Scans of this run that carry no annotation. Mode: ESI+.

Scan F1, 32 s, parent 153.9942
72.935	13
78.996	69
79.020	24
88.995	13
90.947	16
97.008	100
102.012	13
109.010	13
110.021	17
111.020	11
122.968	17
123.010	16
124.003	15
125.961	12
134.923	21
140.980	39
141.016	20
141.986	18

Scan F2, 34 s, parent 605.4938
137.922	10
152.948	45
155.935	23
168.962	7
170.958	100
171.960	8
173.945	9
188.969	21
247.933	6
536.480	11
545.491	96
545.991	25
546.488	7
565.968	11
566.487	10
575.489	16
575.989	7
576.487	6

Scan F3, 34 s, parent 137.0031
69.981	5
76.998	8
77.988	26
86.004	9
86.993	43
91.987	8
92.986	5
95.009	100
95.999	51
97.001	6
104.014	58
106.002	4
108.998	4
116.006	8

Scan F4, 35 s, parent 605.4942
137.923	9
152.947	34
155.934	24
168.962	8
170.959	100
173.945	7
175.989	5
188.968	19
247.931	11
319.935	6
321.930	5
536.489	8
545.490	81
545.990	21
546.484	5
565.966	6
566.487	9
575.491	14

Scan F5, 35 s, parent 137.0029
77.987	8
79.022	4
79.969	5
86.003	23
86.993	84
87.929	5
87.998	6
88.969	5
95.009	100
95.999	76
97.005	8
103.851	5
104.015	57
105.013	4
116.007	14
118.946	5
120.966	5
125.013	12

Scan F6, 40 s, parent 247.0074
90.902	8
99.002	9
108.912	6
125.002	10
126.927	6
140.996	18
143.012	52
143.983	25
153.894	20
159.007	100
161.996	5
168.919	19
168.992	22
171.905	32
186.928	31
187.002	68
189.918	11
204.940	7

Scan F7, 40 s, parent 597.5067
95.008	9
137.928	9
152.947	18
170.959	18
247.937	8
292.936	8
442.465	8
451.490	9
498.492	18
498.989	15
507.504	8
519.496	26
528.496	100
528.990	15
529.496	11
545.492	15
545.983	20
565.960	18

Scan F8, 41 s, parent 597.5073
136.972	8
152.952	8
154.988	7
170.957	24
172.995	13
188.966	8
321.934	7
395.487	12
432.480	10
451.503	11
498.494	14
519.491	33
519.993	8
528.495	100
529.000	40
537.481	10
545.490	7
565.969	8

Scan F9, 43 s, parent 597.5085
136.975	13
154.985	9
170.960	17
172.996	13
247.938	13
321.931	9
431.946	9
451.494	19
507.500	22
519.419	11
519.489	34
520.484	10
528.498	100
528.740	9
529.000	25
545.988	10
565.954	8
575.492	13

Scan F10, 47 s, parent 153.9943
74.931	14
76.929	22
76.962	17
78.995	100
79.021	83
97.007	97
100.996	20
102.012	16
104.945	19
106.951	16
110.015	30
126.933	15
126.971	18
133.952	16
138.959	19
140.981	31
141.917	20
142.020	27

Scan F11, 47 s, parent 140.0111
77.017	8
78.960	15
78.997	37
80.991	28
88.961	8
97.008	100
99.004	40
101.992	12
104.960	7
108.961	8
108.982	7
110.010	8
113.021	8
117.021	25
118.979	6
119.015	9
123.020	7
125.974	17

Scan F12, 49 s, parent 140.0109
78.994	38
80.993	18
85.121	11
88.994	23
90.980	9
96.003	9
97.007	100
99.002	97
104.957	11
104.997	14
106.013	12
108.971	17
110.011	9
111.002	9
119.013	17
124.966	43
126.971	11
128.946	9

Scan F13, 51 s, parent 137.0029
74.010	8
76.994	8
77.986	27
79.983	5
86.003	15
86.993	89
87.999	6
95.009	100
95.998	74
97.005	11
99.007	6
101.999	5
104.014	61
105.018	6
106.928	4
116.004	7
116.996	9
125.008	5

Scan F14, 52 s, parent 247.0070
90.903	10
99.004	6
108.915	9
125.002	26
125.973	8
127.988	7
140.995	22
143.012	66
143.984	33
153.893	32
159.008	100
168.918	17
168.992	37
171.905	40
185.006	6
186.928	69
187.003	85
189.915	19

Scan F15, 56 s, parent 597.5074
92.030	6
136.974	11
152.949	9
170.959	7
172.997	7
321.919	6
395.485	5
442.988	5
451.496	9
507.502	17
519.495	26
528.498	100
529.001	20
529.497	11
537.508	17
538.003	6
545.966	5
565.983	9

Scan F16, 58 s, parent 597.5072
95.011	5
152.949	6
154.987	15
168.963	6
170.958	6
172.997	14
321.933	6
395.479	10
498.496	12
507.499	8
519.491	21
519.686	6
519.988	6
528.498	100
528.995	6
529.493	16
537.507	21
545.503	6

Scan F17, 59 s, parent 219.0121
99.003	4
122.985	6
125.958	6
125.971	6
132.995	4
140.997	22
143.984	31
145.983	8
158.955	13
159.007	100
219.011	8

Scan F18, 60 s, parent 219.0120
97.008	9
122.987	5
140.009	5
140.998	17
143.930	6
143.984	28
158.956	13
159.007	100
200.995	4

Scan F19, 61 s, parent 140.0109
70.995	9
75.959	10
78.994	13
79.020	16
93.977	11
94.030	12
97.009	97
99.003	100
101.985	11
106.957	12
108.990	14
115.017	13
117.015	25
122.955	9
124.968	21
125.001	8
125.971	21
140.011	13

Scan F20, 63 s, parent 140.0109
78.995	15
79.019	34
80.994	16
88.983	9
97.008	100
99.005	85
101.994	20
104.955	7
104.969	9
109.941	10
110.006	17
116.006	9
117.013	7
120.953	7
120.989	7
122.982	8
126.983	27
131.994	12

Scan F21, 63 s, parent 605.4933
123.992	6
137.923	9
152.947	48
153.940	6
155.935	17
168.960	8
170.958	100
171.962	7
172.954	5
173.947	5
188.968	20
246.920	5
321.933	6
536.487	8
545.489	80
545.985	17
565.972	10
575.489	16

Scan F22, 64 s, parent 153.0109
72.937	7
78.996	34
97.007	100
100.994	8
101.013	27
106.974	10
108.989	9
109.012	26
110.020	15
115.018	6
118.985	7
120.996	7
122.965	7
123.011	13
132.014	6
140.978	22
141.016	13
141.988	11

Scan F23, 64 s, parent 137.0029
77.987	36
78.994	5
86.002	35
86.992	94
90.949	7
95.008	100
95.999	96
96.092	8
96.998	15
99.004	5
101.009	5
104.014	88
107.991	5
109.994	5
116.006	21
116.998	5
120.042	5
124.995	6

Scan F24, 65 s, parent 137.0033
77.987	13
79.022	4
86.003	27
86.993	79
87.927	5
87.997	15
91.985	7
94.082	6
95.009	94
95.998	100
97.002	13
98.984	5
99.004	7
102.953	8
104.015	49
109.988	12
116.008	11

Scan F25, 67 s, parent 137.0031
77.989	33
78.014	4
81.999	4
86.003	19
86.992	87
87.925	5
87.998	9
95.008	100
95.999	80
97.007	17
99.005	11
104.014	54
105.007	13
116.005	9
116.994	8
125.009	9

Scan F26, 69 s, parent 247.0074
90.903	10
108.914	5
125.000	17
125.973	9
126.925	5
140.996	12
143.013	61
143.985	32
153.894	13
159.007	100
168.918	19
168.992	50
171.906	25
177.000	6
186.928	50
187.003	57
189.916	17
204.940	10

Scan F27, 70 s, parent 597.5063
95.012	6
152.947	5
154.985	10
155.932	5
170.965	7
173.000	8
232.924	6
247.936	6
454.921	4
498.502	8
507.502	7
519.493	24
528.497	100
529.001	21
529.498	6
545.495	5
565.956	8

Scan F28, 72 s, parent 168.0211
87.019	16
88.008	8
92.992	19
100.000	76
101.002	45
101.998	45
102.973	12
102.994	11
103.978	7
108.017	100
109.004	11
110.008	14
111.003	23
118.014	9
120.982	18
138.018	39
138.994	20
151.998	12

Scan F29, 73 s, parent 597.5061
136.976	7
154.985	7
170.958	21
172.996	8
452.507	6
481.492	6
498.462	7
498.492	10
507.507	10
519.498	38
528.499	100
528.999	21
529.495	12
537.501	14
545.481	10
545.958	9
565.964	9
566.962	6

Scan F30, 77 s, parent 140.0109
78.958	17
78.996	55
80.992	9
88.992	7
95.007	11
96.006	13
96.988	19
97.009	100
99.002	80
101.994	14
110.009	10
116.968	9
117.017	9
120.978	14
124.965	27
124.998	10
127.975	11
131.995	17

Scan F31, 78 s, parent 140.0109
78.998	42
80.989	10
90.978	10
93.985	8
94.977	11
97.008	100
99.004	65
99.993	9
100.007	13
101.989	14
108.950	22
110.004	9
116.964	11
117.014	13
118.995	10
121.952	10
125.001	30
125.955	10

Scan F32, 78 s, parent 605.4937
123.990	5
137.922	9
152.947	44
155.934	14
170.958	100
171.959	5
173.944	9
188.967	13
247.929	8
321.923	5
527.475	5
536.484	9
545.491	58
545.991	16
546.497	8
565.969	6
566.495	6
575.491	18

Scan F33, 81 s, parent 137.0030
77.989	19
84.077	5
86.003	22
86.993	76
87.927	8
87.994	11
95.009	77
95.999	100
104.014	47
116.007	13

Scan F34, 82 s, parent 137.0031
72.937	6
75.999	5
77.986	38
86.003	17
86.993	100
87.021	6
88.004	5
88.097	6
95.009	94
95.094	5
95.999	71
100.990	5
101.990	5
104.014	56
110.139	6
116.005	8
120.963	5
125.017	11

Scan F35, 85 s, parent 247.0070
90.903	15
99.004	6
125.001	21
140.997	10
143.011	56
143.985	31
146.918	6
153.894	16
159.007	100
166.994	5
168.919	25
168.992	26
171.906	37
177.017	4
186.929	42
187.003	75
189.916	7
204.941	6

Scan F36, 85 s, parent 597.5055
152.951	7
154.984	16
170.960	20
172.996	8
175.990	7
321.925	7
341.944	8
451.460	9
451.495	23
519.493	29
519.688	7
519.994	8
528.500	100
528.994	20
529.507	8
545.946	12
565.966	15
566.958	7

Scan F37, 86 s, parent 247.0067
90.905	6
99.003	7
109.973	5
124.999	9
140.995	18
143.013	33
143.983	31
153.895	24
159.009	100
168.918	18
168.994	20
171.906	29
186.930	53
187.002	68
189.917	14
204.938	4

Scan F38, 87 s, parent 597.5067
93.016	5
136.973	7
154.986	9
170.958	9
172.995	7
433.943	8
442.489	5
451.496	6
507.500	11
519.489	11
520.003	6
520.496	6
528.500	100
528.999	17
529.496	13
537.498	5
565.955	7
566.956	5

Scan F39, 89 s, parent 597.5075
95.012	8
136.974	19
168.978	7
170.958	14
172.996	7
250.913	10
451.504	8
453.944	7
454.928	8
507.497	11
519.497	20
519.986	11
528.501	100
528.906	8
529.001	23
529.506	11
537.507	15
545.956	7

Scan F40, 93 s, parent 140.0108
78.997	9
80.991	24
88.992	10
97.007	100
99.003	52
108.972	6
110.930	7
117.012	6
118.972	5
122.973	21
124.959	11
125.973	17
135.952	8

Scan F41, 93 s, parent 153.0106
76.962	4
78.997	18
79.019	4
88.988	8
97.008	100
101.015	15
104.995	10
109.014	10
110.019	14
114.001	6
122.971	10
126.998	5
132.017	6
139.006	5
140.979	16
141.017	30
141.984	8
150.963	8

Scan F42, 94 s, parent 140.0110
78.997	50
79.017	27
80.024	20
80.992	15
81.017	14
95.998	38
96.971	13
97.008	44
99.003	100
117.010	21
118.014	15
119.018	21
122.971	14
124.967	35
125.002	31
128.006	18
129.879	24
136.961	15

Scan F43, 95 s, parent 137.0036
74.012	6
77.958	4
77.987	12
86.003	28
86.993	75
88.001	10
95.008	82
95.999	100
96.997	6
99.008	10
102.950	5
104.015	37
116.006	10
125.010	5

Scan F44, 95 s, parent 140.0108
78.994	14
79.020	9
80.989	7
88.992	14
89.973	8
90.978	10
97.006	100
99.002	91
104.100	9
109.941	9
115.023	24
116.004	9
117.013	26
119.016	9
124.963	18
125.974	18
127.957	9
140.008	9

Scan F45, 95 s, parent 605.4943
95.012	6
152.947	35
155.934	11
168.962	8
170.958	100
171.961	7
172.955	11
173.945	6
188.967	21
247.932	6
536.489	10
544.492	5
545.488	69
545.992	20
546.496	4
565.965	6
566.493	5
575.490	20

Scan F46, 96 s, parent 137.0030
76.997	14
77.986	21
86.003	17
86.970	4
86.992	70
87.928	7
87.994	7
95.008	100
95.999	88
97.006	14
101.995	8
104.014	60
108.010	6
116.008	14
125.010	11

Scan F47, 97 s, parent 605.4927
123.993	13
127.040	100
128.044	12
152.949	36
155.932	17
170.959	91
188.971	13
247.932	16
306.992	65
307.999	22
343.008	24
469.044	10
489.479	12
536.489	11
545.485	64
546.000	16
546.487	16
575.491	17

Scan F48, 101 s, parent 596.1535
85.026	9
127.040	56
149.022	22
164.985	11
182.996	29
185.042	7
201.008	40
219.017	50
227.039	27
245.052	11
308.066	100
309.031	31
311.075	90
327.038	25
345.050	23
452.111	8
453.073	33
454.080	7

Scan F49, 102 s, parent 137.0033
72.938	5
76.997	5
77.986	14
86.001	22
86.993	57
87.930	6
91.923	5
95.010	100
95.999	71
97.001	5
99.006	6
104.014	56
107.989	5
109.987	8
116.130	6
125.011	13

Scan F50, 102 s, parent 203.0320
80.964	10
84.960	12
97.019	13
98.972	11
102.964	10
108.081	13
109.026	10
125.049	10
127.007	28
127.039	36
145.013	13
146.994	10
163.026	17
164.985	28
180.044	10
182.044	12
182.998	98
201.010	100

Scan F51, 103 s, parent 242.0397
85.020	6
104.971	5
127.005	9
127.039	21
128.987	7
145.005	5
163.031	6
164.988	40
171.006	5
173.031	8
182.998	53
198.995	4
201.006	100
202.008	16
203.034	8
218.982	5
219.019	79
237.030	10

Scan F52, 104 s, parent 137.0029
77.987	23
86.002	23
86.993	64
87.996	11
95.009	100
95.999	60
97.001	10
99.004	7
100.992	4
103.995	6
104.014	31
108.014	7
108.956	5
109.988	6
116.006	14
117.000	5
125.014	9

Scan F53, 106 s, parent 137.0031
76.994	4
77.989	20
80.011	4
85.005	6
85.988	4
86.002	15
86.993	64
87.923	5
92.976	5
95.010	100
95.999	85
96.997	5
100.944	5
104.014	72
109.999	4
116.006	8
116.995	13
125.006	7

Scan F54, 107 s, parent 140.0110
76.963	6
78.995	14
80.981	6
88.995	5
90.981	10
96.004	5
97.007	100
99.005	53
101.992	7
104.016	12
115.018	6
117.011	7
120.019	6
122.972	6
124.965	12
125.010	5
125.974	10
127.947	9

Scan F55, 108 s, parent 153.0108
78.996	43
97.008	100
101.014	13
104.995	21
106.973	8
108.989	5
109.010	8
110.022	9
115.020	5
118.016	14
119.017	4
123.008	29
123.976	7
125.955	4
138.998	9
140.979	30
141.016	32
141.988	20

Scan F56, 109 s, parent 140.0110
78.998	9
79.019	5
80.992	29
89.006	7
93.978	7
96.970	5
97.008	100
97.997	6
99.004	74
101.993	5
104.970	6
105.026	6
109.958	5
110.008	10
111.010	6
117.010	8
124.967	20
140.008	6

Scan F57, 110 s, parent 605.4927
137.923	11
150.949	7
152.948	37
155.934	17
168.961	6
170.958	100
171.961	5
173.944	10
188.967	22
247.934	11
321.930	7
536.489	7
545.489	81
545.990	21
546.485	11
565.969	12
575.493	17
576.987	5

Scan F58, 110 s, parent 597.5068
136.973	10
154.988	8
170.958	8
172.994	6
247.932	5
442.482	5
451.494	11
498.491	6
507.504	14
519.502	27
528.497	100
529.004	20
529.496	6
537.502	10
545.492	12
545.957	6
565.969	6

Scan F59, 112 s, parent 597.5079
95.010	8
136.975	9
154.981	7
170.956	5
321.924	6
395.482	5
413.916	5
433.944	6
498.494	12
507.495	6
519.496	22
519.991	7
528.498	100
529.003	18
529.500	6
537.504	13
545.958	10
565.967	10

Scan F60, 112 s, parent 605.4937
137.924	11
150.952	7
152.948	65
155.932	17
168.964	9
170.958	100
172.957	8
173.947	13
188.968	17
247.933	15
321.928	11
536.488	9
545.491	81
545.992	29
546.495	7
565.961	10
575.488	15
576.489	6

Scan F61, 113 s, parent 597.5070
136.976	9
154.986	13
170.958	7
172.995	6
247.929	4
395.487	9
451.493	9
472.483	6
498.495	9
507.503	11
519.493	23
520.003	8
528.497	100
528.996	13
537.502	10
545.954	5
565.978	6
566.948	5

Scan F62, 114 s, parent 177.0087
76.996	6
86.002	27
86.996	14
87.997	9
91.053	5
95.009	100
96.006	28
97.004	13
104.014	57
105.012	18
107.998	5
116.006	18
117.004	10
118.001	9
125.011	14
126.010	8
174.987	4

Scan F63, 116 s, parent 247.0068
90.903	15
92.903	5
125.003	25
125.960	5
126.925	10
140.999	16
143.013	41
143.983	38
153.895	32
159.008	100
168.918	30
168.992	34
171.904	39
171.985	5
186.929	83
187.002	90
188.003	7
189.916	26

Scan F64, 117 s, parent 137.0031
74.974	6
76.997	7
77.986	28
80.012	5
86.003	32
86.044	5
86.992	67
87.993	7
95.009	100
95.998	79
97.005	6
100.992	5
104.015	53
105.005	6
116.005	13
116.997	9
125.012	11

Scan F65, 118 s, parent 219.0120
89.995	4
91.056	5
99.003	15
120.965	5
125.972	11
140.997	11
143.932	11
143.982	31
144.094	6
144.976	7
145.975	5
152.964	9
158.958	15
159.008	100
161.006	5
168.940	4
201.002	7
219.008	13

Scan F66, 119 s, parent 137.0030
71.008	5
77.987	35
85.999	16
86.992	90
87.989	6
95.010	93
95.999	91
97.006	16
99.996	5
104.015	100
107.000	5
107.990	7
108.011	6
111.008	6
112.003	5
116.007	12
117.999	4
125.010	14

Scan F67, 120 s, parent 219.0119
95.007	4
97.006	12
110.984	5
119.996	5
140.996	25
143.984	29
145.979	4
149.004	4
158.954	19
159.006	100
161.005	9
161.966	5
192.962	4

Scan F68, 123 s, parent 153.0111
78.996	32
79.022	11
90.951	5
90.979	13
97.008	100
101.014	9
104.999	13
109.012	6
110.022	9
118.018	9
122.970	5
123.007	19
124.012	7
138.999	6
140.980	22
141.015	24
141.988	11
143.000	5

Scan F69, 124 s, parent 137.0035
77.988	29
78.010	4
80.014	4
86.002	18
86.993	75
87.999	5
94.979	5
95.009	98
95.999	100
97.000	7
102.951	8
104.015	55
116.007	12
117.002	6
125.009	8

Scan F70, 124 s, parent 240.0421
79.019	11
84.958	100
98.977	8
102.973	25
116.993	14
117.035	8
120.987	10
128.915	9
135.080	9
136.992	10
154.976	10
161.041	9
162.980	18
178.998	10
180.986	39
197.011	56
198.993	52
215.026	61

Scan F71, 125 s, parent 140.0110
76.963	8
78.958	15
78.996	42
87.001	12
89.000	10
95.998	12
97.008	100
99.003	77
101.990	6
108.970	8
110.013	19
114.985	8
115.016	8
117.012	7
124.966	29
125.002	6
125.984	17
131.994	9

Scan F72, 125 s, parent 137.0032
76.997	5
77.962	4
77.987	27
86.003	18
86.992	70
87.998	6
94.982	5
95.009	100
95.999	73
97.003	6
104.015	48
105.009	6
107.002	4
116.005	15
117.004	5
125.011	12

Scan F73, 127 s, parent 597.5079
95.009	7
136.975	14
154.988	8
170.957	13
246.929	7
277.927	6
321.928	7
442.480	6
453.930	6
454.929	8
507.511	13
519.494	22
528.496	100
529.002	24
529.496	13
537.515	18
565.973	10
566.969	6

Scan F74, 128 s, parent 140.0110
71.975	5
78.959	5
78.991	18
79.015	6
80.020	6
90.981	7
97.008	74
99.004	100
108.997	5
109.979	5
110.009	4
117.015	9
119.889	6
122.970	10
124.962	7
125.004	5
125.954	7
127.981	4

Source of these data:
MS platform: Maxis II HD Bruker q-TOF
Preparation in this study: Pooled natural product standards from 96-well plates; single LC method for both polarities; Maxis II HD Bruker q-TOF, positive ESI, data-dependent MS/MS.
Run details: run type: standard
Data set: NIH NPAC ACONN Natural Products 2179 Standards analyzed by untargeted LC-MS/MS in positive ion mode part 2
